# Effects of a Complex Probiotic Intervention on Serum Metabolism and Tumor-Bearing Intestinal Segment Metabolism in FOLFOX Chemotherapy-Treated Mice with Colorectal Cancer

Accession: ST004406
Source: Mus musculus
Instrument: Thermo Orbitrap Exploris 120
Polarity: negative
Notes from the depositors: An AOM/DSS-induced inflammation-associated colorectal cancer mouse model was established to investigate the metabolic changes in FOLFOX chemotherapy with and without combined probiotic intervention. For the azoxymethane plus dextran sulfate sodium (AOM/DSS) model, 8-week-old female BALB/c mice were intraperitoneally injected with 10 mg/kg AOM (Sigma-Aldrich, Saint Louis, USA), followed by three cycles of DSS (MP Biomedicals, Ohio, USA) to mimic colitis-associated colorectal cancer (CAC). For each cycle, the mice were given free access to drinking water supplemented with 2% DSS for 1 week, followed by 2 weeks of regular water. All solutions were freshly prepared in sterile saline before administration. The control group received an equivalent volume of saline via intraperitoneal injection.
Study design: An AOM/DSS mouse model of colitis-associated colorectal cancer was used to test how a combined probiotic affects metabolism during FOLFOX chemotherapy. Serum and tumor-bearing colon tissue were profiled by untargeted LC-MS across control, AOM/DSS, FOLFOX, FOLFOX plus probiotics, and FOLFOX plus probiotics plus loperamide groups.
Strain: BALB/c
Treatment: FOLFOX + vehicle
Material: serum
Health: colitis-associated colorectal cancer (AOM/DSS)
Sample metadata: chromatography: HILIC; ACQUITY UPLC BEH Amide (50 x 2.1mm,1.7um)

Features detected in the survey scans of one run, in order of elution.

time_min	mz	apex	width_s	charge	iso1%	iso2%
1.64	87.972	4.4e5	30	-	-	-
1.64	197.022	2.6e5	42	-	-	-
1.64	943.261	2.4e5	26	-	-	-
1.64	1009.763	2.0e5	22	-	-	-
1.64	123.949	1.6e5	7	-	-	-
1.64	799.506	1.6e5	5	-	-	-
1.64	837.257	1.3e5	8	-	-	-
1.64	1080.261	1.0e5	5	-	-	-
1.65	837.004	5.3e5	29	-	-	-
1.65	244.975	5.1e5	3	-	-	-
1.65	309.206	4.9e5	4	-	-	-
1.65	1014.013	3.7e5	29	1	44	-
1.65	730.000	3.0e5	29	2	69	-
1.65	983.339	2.4e5	29	-	-	-
1.65	1077.515	2.3e5	29	-	-	-
1.65	891.506	2.1e5	25	-	-	-
1.65	919.504	1.9e5	29	-	-	-
1.65	840.998	1.6e5	7	-	-	-
1.65	1064.764	1.4e5	3	-	-	-
1.65	356.982	1.2e5	3	-	-	-
1.65	1019.009	1.0e5	4	3	150	-
1.66	944.508	9.0e5	27	-	-	-
1.66	944.259	3.6e5	3	2	84	-
1.66	1065.763	1.9e5	20	-	-	-
1.66	1172.769	1.8e5	8	-	-	-
1.66	1145.268	1.7e5	26	-	-	-
1.66	106.922	1.1e5	6	-	-	-
1.68	128.035	1.8e6	13	-	-	-
1.68	172.097	1.8e6	2	-	-	-
1.68	222.026	1.5e6	3	-	-	-
1.68	186.040	7.1e5	3	-	-	-
1.68	168.013	5.6e5	3	-	-	-
1.68	947.503	3.6e5	8	-	-	-
1.68	142.050	2.9e5	16	-	-	-
1.68	319.240	1.7e5	18	-	-	-
1.69	137.035	2.0e6	3	-	-	-
1.69	71.014	2.0e6	3	-	-	-
1.69	81.948	1.7e6	3	-	-	-
1.69	579.388	1.6e6	3	-	-	-
1.69	273.170	1.4e6	3	-	-	-
